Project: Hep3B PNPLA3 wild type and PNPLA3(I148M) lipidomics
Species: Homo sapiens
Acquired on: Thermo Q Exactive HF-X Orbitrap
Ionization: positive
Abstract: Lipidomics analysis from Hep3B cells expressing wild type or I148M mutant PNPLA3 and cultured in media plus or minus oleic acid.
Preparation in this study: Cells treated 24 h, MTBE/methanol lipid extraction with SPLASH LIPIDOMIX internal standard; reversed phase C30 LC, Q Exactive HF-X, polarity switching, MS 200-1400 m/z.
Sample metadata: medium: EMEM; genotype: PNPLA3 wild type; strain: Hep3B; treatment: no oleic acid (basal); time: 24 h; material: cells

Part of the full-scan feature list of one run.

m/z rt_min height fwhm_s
687.6297 20.63 2.8e6 23
700.6066 20.63 1.8e6 7
760.5821 20.63 1.3e6 8
1835.5978 20.63 1.1e6 5
1004.8637 20.64 4.4e6 5
663.4532 20.64 2.4e6 13
958.8405 20.65 6.8e6 4
1811.6004 20.65 4.8e6 4
924.7485 20.65 3.3e6 3
1573.3853 20.67 5.0e6 4
225.6996 20.67 2.6e6 4
225.7061 20.67 2.3e6 4
1767.5422 20.68 4.7e6 4
894.9414 20.68 4.2e6 5
1785.5819 20.68 3.9e6 4
897.7303 20.68 3.8e6 6
895.9293 20.68 3.0e6 4
1741.5256 20.70 7.5e6 4
932.8229 20.70 6.1e6 4
933.8303 20.70 6.1e6 4
859.7714 20.70 5.9e6 4
870.2477 20.71 6.3e6 5
885.4584 20.71 6.0e6 6
219.1959 20.71 4.9e6 7
219.2022 20.71 4.4e6 6
219.4468 20.71 3.4e6 5
219.4527 20.71 3.0e6 6
1759.5708 20.71 3.0e6 4
1715.5095 20.73 6.2e6 4
214.3435 20.74 7.5e6 6
212.9432 20.74 2.8e6 7
844.5649 20.76 6.4e6 5
859.1044 20.76 5.8e6 6
212.6920 20.76 4.9e6 6
906.8137 20.76 4.7e6 9
212.6982 20.76 4.3e6 5
214.3472 20.76 4.0e6 11
212.9487 20.76 3.1e6 4
302.7940 20.76 2.7e6 14
1689.4932 20.77 6.5e6 5
302.7888 20.79 2.4e6 12
817.8859 20.80 5.7e6 4
214.3411 20.80 4.2e6 6
818.8774 20.80 3.1e6 4
206.1884 20.80 3.0e6 4
206.1940 20.80 2.4e6 5
206.4447 20.80 2.2e6 4
666.6580 20.80 2.2e6 22
209.4043 20.80 2.1e6 4
1662.4706 20.82 5.1e6 5
206.4395 20.82 2.1e6 4
880.7977 20.83 7.5e6 6
966.8477 20.83 5.9e6 5
1636.4623 20.83 5.2e6 5
601.5186 20.83 2.5e6 4
1787.5998 20.83 2.0e6 5
1697.5535 20.85 7.4e6 11
846.7026 20.85 2.1e6 5
629.5492 20.85 1.5e6 11
884.4378 20.85 1.2e6 4
1671.5371 20.86 7.4e6 5
575.5027 20.86 5.7e6 5
907.7708 20.86 3.7e6 8
932.8267 20.86 3.0e6 5
1645.5228 20.86 1.5e6 5
923.7451 20.86 1.4e6 6
796.7387 20.86 1.2e6 7
926.8169 20.88 6.8e6 5
1749.5832 20.88 4.6e6 9
888.8014 20.88 4.4e6 5
897.7303 20.88 3.4e6 5
719.6488 20.88 1.5e6 19
964.9099 20.88 1.2e6 14
482.4044 20.89 1.4e6 21
862.7846 20.91 7.4e6 5
921.7866 20.91 5.4e6 5
843.7407 20.91 5.1e6 5
933.7876 20.91 2.6e6 6
1752.5935 20.91 2.0e6 8
959.8012 20.91 1.9e6 5
1498.3600 20.91 1.9e6 4
1004.8641 20.91 1.7e6 5
1703.5140 20.91 1.6e6 6
848.7696 20.91 1.1e6 6
1816.6347 20.91 8.2e5 5
690.6181 20.92 7.5e6 5
1789.6142 20.92 5.2e6 5
1363.2026 20.92 4.6e6 4
944.8517 20.92 4.3e6 5
1828.6345 20.92 2.5e6 12
937.7621 20.92 1.9e6 4
540.4465 20.92 1.3e6 7
631.5647 20.92 1.2e6 5
639.5809 20.92 9.8e5 12
911.7450 20.94 6.4e6 5
1775.6008 20.94 4.0e6 7
883.1020 20.94 3.0e6 6
898.6329 20.94 3.0e6 5
1769.5566 20.94 2.6e6 5
1801.6145 20.94 2.6e6 11
1563.4012 20.94 2.4e6 7
884.0906 20.94 1.8e6 4
222.6998 20.94 1.8e6 5
899.6508 20.94 1.8e6 5
873.7894 20.94 1.7e6 4
704.6297 20.94 1.6e6 20
222.9509 20.94 1.1e6 5
946.8398 20.95 6.6e6 5
914.8163 20.95 4.7e6 5
665.6549 20.95 4.5e6 250
891.7166 20.95 4.0e6 5
836.7688 20.95 3.1e6 5
570.4570 20.95 2.0e6 5
933.8632 20.95 1.8e6 4
968.8817 20.95 1.5e6 7
222.7061 20.95 1.2e6 5
911.8006 20.95 9.2e5 6
1742.5379 20.97 3.8e6 4
978.8474 20.97 3.1e6 6
216.4528 20.97 1.1e6 4
290.2686 20.97 7.7e5 11
1564.4054 20.98 3.1e6 9
666.6008 20.98 2.1e6 17
589.5187 20.98 2.0e6 8
865.2639 20.98 1.6e6 4
216.4471 20.98 1.1e6 5
822.7539 20.98 1.0e6 14
1539.3913 20.98 8.1e5 6
885.7307 21.00 7.2e6 5
865.7052 21.00 4.2e6 4
1716.5206 21.00 3.9e6 5
872.2746 21.00 3.8e6 7
858.4123 21.00 2.5e6 5
873.2951 21.00 2.2e6 5
216.1960 21.00 1.9e6 5
216.2023 21.00 1.7e6 7
1051.9148 21.00 1.1e6 7
246.2426 21.00 7.5e5 6
563.5029 21.01 6.2e6 7
857.4218 21.01 3.9e6 4
664.4570 21.01 1.4e6 15
976.9250 21.01 1.2e6 4
849.7749 21.01 9.8e5 4
628.4985 21.01 8.1e5 9
512.4150 21.01 5.6e5 7
831.7324 21.03 2.8e6 4
684.6110 21.03 2.7e6 23
1690.5054 21.03 2.6e6 4
724.6042 21.03 2.5e6 21
1645.5210 21.03 2.4e6 4
967.8792 21.03 2.2e6 13
845.9298 21.03 1.9e6 4
658.5950 21.03 1.9e6 21
1829.6392 21.03 1.8e6 8
1827.6303 21.03 1.7e6 11
419.3153 21.03 1.4e6 16
209.6926 21.03 9.9e5 4
950.9100 21.03 8.9e5 4
1659.5377 21.04 7.4e6 4
894.8099 21.04 6.0e6 4
952.8322 21.04 5.7e6 5
968.8650 21.04 3.5e6 8
537.4876 21.04 2.8e6 5
718.6450 21.04 2.8e6 21
630.6185 21.04 2.0e6 4
658.5092 21.04 1.3e6 18
915.8928 21.04 1.3e6 4
504.0405 21.04 9.3e5 8
218.2111 21.04 9.1e5 7
859.7148 21.06 4.8e6 4
1032.8948 21.06 3.1e6 4
729.6587 21.06 2.1e6 16
725.6872 21.06 1.7e6 11
313.3208 21.06 1.6e6 21
438.3782 21.06 1.0e6 5
600.4676 21.06 1.0e6 16
934.7913 21.06 1.0e6 4
644.4933 21.06 9.2e5 6
512.3004 21.06 8.6e5 13
1052.9183 21.06 8.0e5 4
234.0967 21.06 7.4e5 4
723.6010 21.07 4.9e6 17
985.8192 21.07 4.3e6 4
760.5826 21.07 1.3e6 17
1027.9114 21.07 1.1e6 13
1001.7913 21.07 1.1e6 4
707.6049 21.07 1.0e6 12
669.6256 21.07 9.9e5 4
713.6559 21.07 6.3e5 4
523.4720 21.07 5.9e5 4
742.6489 21.09 4.4e6 4
959.8037 21.09 3.9e6 5
716.6332 21.09 3.6e6 10
1010.8797 21.09 1.0e6 5
537.5348 21.09 9.2e5 6
565.5651 21.09 8.7e5 13
951.7767 21.10 6.0e6 5
970.8745 21.10 1.4e6 5
1753.6081 21.10 1.2e6 4
1804.6311 21.10 1.1e6 4
972.8955 21.12 2.6e6 4
1869.6717 21.12 2.1e6 4
971.8775 21.12 2.1e6 4
939.2046 21.12 2.0e6 4
604.6024 21.12 1.8e6 4
452.3941 21.12 1.2e6 7
1823.6077 21.13 3.8e6 4
1842.6523 21.13 2.7e6 5
232.7141 21.13 1.2e6 5
946.8754 21.15 3.8e6 5
526.4308 21.15 1.6e6 21
1796.5828 21.16 6.0e6 3
925.7640 21.16 5.0e6 6
945.8638 21.16 3.7e6 4
913.8572 21.16 2.9e6 4
700.6067 21.16 1.7e6 12
226.4609 21.16 1.7e6 5
226.4547 21.16 1.6e6 5
912.8424 21.18 5.5e6 4
896.9284 21.18 5.4e6 4
897.9204 21.18 3.4e6 5
226.2035 21.18 3.4e6 5
226.2105 21.18 2.7e6 5
1771.5730 21.19 5.8e6 4
871.2481 21.20 6.8e6 5
886.4841 21.20 6.1e6 5
214.3452 21.20 4.8e6 10
1744.5556 21.20 4.8e6 6
899.7452 21.20 4.6e6 6
219.9568 21.20 2.3e6 5
556.4416 21.20 1.2e6 32
934.8428 21.22 7.2e6 6
219.6997 21.22 4.2e6 6
214.3416 21.22 3.8e6 13
219.7064 21.22 3.4e6 6
219.9508 21.22 2.2e6 6
302.7932 21.22 2.0e6 11
1476.3741 21.25 4.6e6 4
274.2736 21.25 3.6e6 4
1718.5485 21.26 4.7e6 4
313.3211 21.26 2.0e6 226
213.4471 21.26 1.8e6 5
1692.5187 21.28 6.3e6 4
860.1250 21.28 4.7e6 5
845.5699 21.28 4.7e6 6
213.1960 21.28 3.2e6 5
846.5612 21.28 2.8e6 5
213.2023 21.28 2.6e6 5
1754.6190 21.28 2.0e6 4
608.5689 21.28 1.6e6 4
1315.2025 21.29 4.3e6 6
861.1400 21.29 2.3e6 5
1727.5986 21.29 1.9e6 4
523.4721 21.29 1.8e6 4
1528.4075 21.29 1.7e6 11
873.7306 21.31 6.8e6 6
1237.1543 21.31 5.3e6 5
1449.3543 21.31 4.3e6 4
640.6029 21.31 2.5e6 8
852.6483 21.31 1.5e6 3
916.8314 21.31 1.5e6 5
1454.3092 21.31 1.3e6 4
1860.7281 21.32 5.0e6 4
614.5869 21.32 4.5e6 4
1194.1115 21.32 3.4e6 4
910.7910 21.32 2.3e6 4
243.2107 21.32 2.2e6 4
1833.7062 21.32 2.1e6 4
671.5738 21.32 2.0e6 5
968.8729 21.32 1.9e6 11
1217.0984 21.32 1.7e6 4
1341.2182 21.32 1.5e6 6
259.2418 21.32 1.4e6 5
1886.7414 21.32 1.4e6 4
219.2105 21.32 1.2e6 4
604.5384 21.32 9.4e5 6
203.1793 21.32 8.8e5 4
1289.1880 21.34 5.1e6 6
391.2837 21.34 1.3e6 8
902.8178 21.34 1.2e6 15
256.2632 21.34 9.1e5 17
681.4828 21.34 8.8e5 14
367.3358 21.34 8.6e5 5
839.7893 21.34 6.7e5 8
239.1489 21.34 6.7e5 11
383.3668 21.35 2.7e6 4
949.8182 21.35 2.5e6 4
1252.1750 21.35 2.2e6 4
697.5895 21.35 1.5e6 4
1251.1722 21.35 1.4e6 4
732.5497 21.35 9.6e5 23
350.3264 21.35 5.8e5 11
871.7730 21.37 4.1e6 4
1753.6152 21.37 2.1e6 5
383.3308 21.37 1.9e6 5
645.5812 21.37 1.8e6 5
1032.8945 21.37 1.6e6 4
1755.6225 21.37 1.4e6 9
1000.8975 21.37 9.5e5 11
1779.6319 21.37 9.3e5 5
708.6090 21.37 7.7e5 14
231.0933 21.37 6.9e5 13
954.8483 21.37 6.7e5 4
890.8168 21.38 5.6e6 5
939.7780 21.38 3.7e6 5
825.7737 21.38 2.1e6 14
617.5503 21.38 1.1e6 6
1303.2028 21.38 8.5e5 10
903.8183 21.38 8.2e5 18
1781.6348 21.38 7.5e5 9
229.7080 21.38 6.8e5 7
790.5890 21.38 6.5e5 12
739.5733 21.38 5.9e5 11
718.6483 21.40 7.4e6 7
862.8220 21.40 4.4e6 5
974.8730 21.40 3.8e6 5
746.6583 21.40 3.5e6 17
1006.8782 21.40 3.5e6 5
850.7847 21.40 3.2e6 17
876.8015 21.40 2.5e6 18
1819.6636 21.40 1.6e6 4
961.8178 21.40 1.2e6 8
589.5554 21.40 1.1e6 4
352.2457 21.40 9.5e5 26
452.3941 21.40 9.5e5 9
1367.2348 21.40 8.6e5 4
1567.4322 21.40 7.4e5 4
1051.9138 21.40 6.2e5 4
619.5658 21.41 6.1e6 6
864.7979 21.41 3.2e6 4
1793.6462 21.41 2.5e6 5
967.8790 21.41 2.0e6 35
614.4837 21.41 1.5e6 224
942.8489 21.41 1.2e6 4
964.9071 21.41 1.0e6 16
234.0971 21.41 8.6e5 21
512.3007 21.41 7.4e5 24
716.5519 21.41 6.9e5 13
948.8575 21.42 6.8e6 5
723.6013 21.42 5.7e6 224
591.5343 21.42 5.0e6 5
1767.6319 21.42 4.3e6 5
760.5820 21.42 1.1e6 25
512.4154 21.42 9.4e5 12
822.7547 21.42 9.1e5 11
628.4993 21.42 8.8e5 10
1541.4148 21.42 8.7e5 7
1004.9568 21.42 7.3e5 4
714.6591 21.42 6.5e5 10
913.7616 21.44 6.4e6 5
563.5392 21.44 2.1e6 5
900.6770 21.44 1.5e6 5
885.0908 21.44 1.4e6 5
901.6926 21.44 9.7e5 4
1060.9279 21.44 9.1e5 5
504.0407 21.44 9.0e5 19
886.0782 21.44 7.9e5 4
223.2040 21.44 7.1e5 5
681.5953 21.44 6.0e5 13
836.8060 21.45 4.8e6 5
970.8795 21.45 4.0e6 14
1034.9111 21.45 3.8e6 10
1741.6161 21.45 2.1e6 4
1013.8486 21.45 6.1e5 6
593.5499 21.47 6.7e6 5
565.5186 21.47 4.2e6 5
922.8417 21.47 2.7e6 4
1716.6052 21.47 1.4e6 4
271.1513 21.47 1.0e6 19
859.4044 21.47 7.1e5 4
874.3264 21.47 7.0e5 4
887.7468 21.48 3.3e6 4
1265.1872 21.48 2.6e6 4
1503.4021 21.48 1.5e6 4
381.3517 21.48 8.9e5 4
680.6362 21.48 7.7e5 5
204.0978 21.48 6.6e5 21
756.6648 21.48 5.8e5 4
654.6181 21.50 6.2e6 4
980.8639 21.50 1.8e6 5
1318.2205 21.50 1.5e6 4
526.4313 21.50 1.5e6 225
810.7908 21.50 1.3e6 4
420.3183 21.50 6.9e5 13
989.8469 21.50 6.8e5 5
702.6506 21.51 2.4e6 59
1593.4488 21.51 1.6e6 6
996.8950 21.51 1.3e6 8
282.2789 21.51 1.0e6 24
287.2730 21.51 9.9e5 5
273.1846 21.51 8.3e5 16
749.6203 21.53 7.3e6 5
765.5936 21.53 2.1e6 5
727.6383 21.53 2.1e6 5
666.6006 21.53 2.0e6 18
632.6333 21.53 1.6e6 5
243.2108 21.53 1.5e6 5
215.1794 21.53 1.4e6 4
1477.2559 21.53 1.3e6 4
257.2263 21.53 1.2e6 5
